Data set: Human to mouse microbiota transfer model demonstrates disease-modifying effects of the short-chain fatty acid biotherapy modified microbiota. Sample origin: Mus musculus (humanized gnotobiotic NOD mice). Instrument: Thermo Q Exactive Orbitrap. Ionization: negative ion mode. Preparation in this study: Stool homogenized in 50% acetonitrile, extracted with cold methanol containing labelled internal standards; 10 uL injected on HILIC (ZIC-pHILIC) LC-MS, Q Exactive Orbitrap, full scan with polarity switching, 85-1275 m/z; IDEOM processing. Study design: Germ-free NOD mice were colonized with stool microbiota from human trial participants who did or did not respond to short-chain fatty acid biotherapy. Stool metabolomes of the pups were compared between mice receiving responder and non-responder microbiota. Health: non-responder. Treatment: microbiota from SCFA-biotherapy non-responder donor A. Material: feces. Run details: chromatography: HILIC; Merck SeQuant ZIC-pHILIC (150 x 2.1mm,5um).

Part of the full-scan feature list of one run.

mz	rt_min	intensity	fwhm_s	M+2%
359.2069	5.00	1.1e7	6	-
194.0779	5.00	7.4e6	6	-
540.2558	5.00	4.6e6	5	-
379.2119	5.00	4.3e6	7	-
547.2761	5.00	4.2e6	6	-
265.1441	5.00	3.8e6	5	-
349.1408	5.00	3.6e6	7	-
281.1401	5.00	3.4e6	6	-
229.1553	5.00	3.3e6	7	-
267.1601	5.00	3.2e6	5	-
238.1079	5.00	3.2e6	10	-
317.1965	5.00	3.1e6	7	-
203.1285	5.00	3.1e6	8	-
594.2403	5.01	1.4e7	21	-
361.2226	5.01	1.0e7	10	-
227.1287	5.01	6.5e6	76	-
423.1762	5.01	2.8e6	8	-
371.2197	5.01	2.8e6	8	-
349.2015	5.01	2.8e6	17	-
389.1920	5.03	4.1e6	8	-
381.2276	5.03	3.6e6	19	-
285.1704	5.23	1.1e7	25	-
229.1443	5.24	4.3e6	20	-
251.0558	5.32	4.0e6	37	-
287.1861	5.39	8.3e6	59	-
182.0456	5.41	5.1e6	31	-
264.0874	6.06	3.3e6	61	-
272.0643	6.17	4.3e6	67	-
271.0609	6.21	2.6e7	70	-
269.0453	6.24	2.7e7	71	-
253.0503	6.29	4.9e6	85	-
282.1380	6.47	2.8e6	41	-
293.1754	7.39	3.2e6	38	-
323.6258	7.45	3.5e6	25	-
271.0608	7.50	2.8e7	14	-
269.0452	7.50	2.4e7	15	-
323.1241	7.50	9.8e6	26	-
298.1328	7.50	4.0e6	10	-
284.6468	7.50	2.9e6	23	-
611.2548	7.51	4.8e6	9	15
305.1243	7.53	1.5e8	12	-
306.1238	7.53	2.1e7	12	-
283.0968	7.53	3.7e6	5	-
114.9360	7.53	3.6e6	10	-
179.0346	7.56	8.0e6	9	-
106.0408	7.56	3.5e6	3	-
487.3414	7.57	1.1e7	8	-
451.3275	7.57	8.7e6	8	-
513.3282	7.57	7.2e6	8	-
677.4951	7.57	4.0e6	6	-
237.1241	7.57	3.9e6	10	-
739.4959	7.57	3.5e6	9	-
556.3247	7.57	2.9e6	5	-
257.0815	7.59	1.4e7	14	-
87.0444	7.59	1.2e7	5	-
337.0380	7.59	1.1e7	8	-
250.6589	7.59	1.0e7	11	-
225.1606	7.59	1.0e7	6	-
194.0780	7.59	4.3e6	8	-
171.1023	7.59	3.0e6	13	-
251.1122	7.59	2.8e6	9	-
296.6164	7.60	1.1e9	7	-
297.6159	7.60	1.4e8	7	-
295.6088	7.60	6.1e7	8	-
594.2401	7.60	6.0e7	9	-
117.0555	7.60	3.9e7	7	-
232.0281	7.60	3.8e7	7	-
243.6162	7.60	3.2e7	9	-
285.1703	7.60	1.7e7	7	-
149.0275	7.60	1.3e7	7	-
172.1102	7.60	6.9e6	6	-
288.0880	7.60	5.6e6	9	-
253.0710	7.60	4.7e6	8	-
502.3243	7.60	4.3e6	12	-
503.3352	7.60	3.3e6	12	-
171.0661	7.60	3.2e6	8	-
592.2242	7.60	3.2e6	10	-
217.0715	7.60	3.1e6	11	-
170.0820	7.60	3.1e6	8	-
223.1085	7.60	3.0e6	9	-
304.0687	7.60	3.0e6	15	-
269.0663	7.62	6.6e7	5	-
329.1027	7.62	4.8e7	6	-
438.2615	7.62	2.8e7	5	-
452.2770	7.62	1.4e7	5	-
222.0910	7.62	1.3e7	9	-
253.0504	7.62	1.3e7	7	-
244.1138	7.62	5.0e6	5	-
319.0736	7.62	4.7e6	11	-
289.1279	7.62	4.4e6	5	-
151.0398	7.62	4.3e6	10	-
322.1156	7.62	4.3e6	6	-
272.1357	7.62	4.3e6	7	-
367.2483	7.62	4.2e6	9	-
461.6708	7.62	3.5e6	5	-
215.0480	7.62	3.1e6	7	-
540.2543	7.62	3.1e6	5	-
161.0818	7.62	2.9e6	8	-
255.0874	7.62	2.8e6	6	-
407.2794	7.63	2.5e8	5	4
514.2832	7.63	1.2e8	5	7
125.0354	7.63	4.8e7	5	-
282.1380	7.63	3.7e7	5	-
290.1356	7.63	3.6e7	6	-
423.2744	7.63	2.7e7	6	-
530.2783	7.63	2.6e7	6	-
239.0558	7.63	2.3e7	5	-
249.1494	7.63	2.2e7	5	-
121.0405	7.63	2.1e7	4	-
315.1236	7.63	2.0e7	7	-
241.0827	7.63	1.7e7	5	-
517.3162	7.63	1.5e7	8	11
343.2122	7.63	1.2e7	5	-
377.1958	7.63	1.2e7	5	-
304.1163	7.63	8.4e6	5	-
201.1242	7.63	8.4e6	7	-
637.3076	7.63	7.6e6	10	-
295.1551	7.63	7.2e6	4	-
405.2639	7.63	6.7e6	5	-
133.0868	7.63	5.9e6	4	-
113.0354	7.63	5.7e6	4	-
424.2465	7.63	5.7e6	5	-
245.5644	7.63	5.6e6	5	-
303.1224	7.63	5.5e6	6	-
238.1081	7.63	5.3e6	5	-
581.2784	7.63	5.1e6	5	-
323.0760	7.63	5.1e6	6	-
234.1095	7.63	5.0e6	5	-
113.0242	7.63	4.9e6	6	-
158.0820	7.63	4.8e6	6	-
427.2324	7.63	4.8e6	6	-
207.0859	7.63	4.8e6	29	-
268.0830	7.63	4.7e6	7	-
251.0560	7.63	4.7e6	11	-
288.6192	7.63	4.7e6	5	-
324.1315	7.63	4.4e6	6	-
375.1771	7.63	4.4e6	7	-
500.7594	7.63	4.2e6	5	-
325.1402	7.63	4.1e6	6	-
583.2895	7.63	4.0e6	5	-
565.2828	7.63	4.0e6	4	-
310.0930	7.63	3.9e6	7	-
546.2739	7.63	3.9e6	5	-
379.2119	7.63	3.8e6	6	-
317.1379	7.63	3.8e6	7	-
425.2884	7.63	3.7e6	5	-
278.0667	7.63	3.5e6	7	-
324.6324	7.63	3.5e6	5	-
285.1122	7.63	3.5e6	5	-
512.2675	7.63	3.4e6	6	-
379.2481	7.63	3.4e6	6	-
391.2847	7.63	3.3e6	5	-
228.0875	7.63	3.3e6	33	-
263.6283	7.63	3.2e6	7	-
365.2323	7.63	3.1e6	5	-
301.1072	7.63	3.1e6	7	-
378.1183	7.63	3.1e6	6	-
131.0711	7.63	3.1e6	5	-
236.0576	7.63	3.0e6	7	-
263.0707	7.63	3.0e6	6	-
254.1028	7.63	3.0e6	8	-
221.0456	7.63	2.9e6	6	-
417.6610	7.63	2.9e6	5	-
306.0977	7.63	2.8e6	5	-
283.1458	7.65	3.8e8	5	-
567.2986	7.65	5.5e7	5	11
227.1286	7.65	3.5e7	8	-
250.1572	7.65	2.8e7	11	-
264.0873	7.65	2.4e7	7	-
257.1471	7.65	2.2e7	5	-
271.0822	7.65	2.1e7	9	10
291.1437	7.65	2.0e7	5	-
242.1067	7.65	1.9e7	7	-
296.1106	7.65	1.6e7	8	-
121.0292	7.65	1.5e7	7	-
501.3211	7.65	1.3e7	12	-
307.0709	7.65	1.2e7	6	-
287.0772	7.65	9.2e6	9	-
235.1174	7.65	9.2e6	5	-
304.6144	7.65	9.2e6	8	-
101.0606	7.65	8.9e6	7	-
441.1454	7.65	8.9e6	5	-
381.2276	7.65	8.4e6	7	-
361.2228	7.65	8.0e6	5	-
345.2277	7.65	6.3e6	6	-
198.0404	7.65	5.7e6	8	-
196.0935	7.65	5.7e6	6	-
294.0976	7.65	5.6e6	8	-
359.2069	7.65	5.6e6	5	-
296.5892	7.65	5.4e6	6	-
224.0925	7.65	5.4e6	5	-
331.1201	7.65	5.3e6	6	-
256.1189	7.65	5.1e6	8	-
223.0611	7.65	5.0e6	8	-
528.2620	7.65	4.9e6	5	-
210.1258	7.65	4.8e6	8	-
298.1329	7.65	4.5e6	6	-
198.0768	7.65	4.5e6	7	-
393.1925	7.65	4.4e6	6	-
273.1347	7.65	4.4e6	7	-
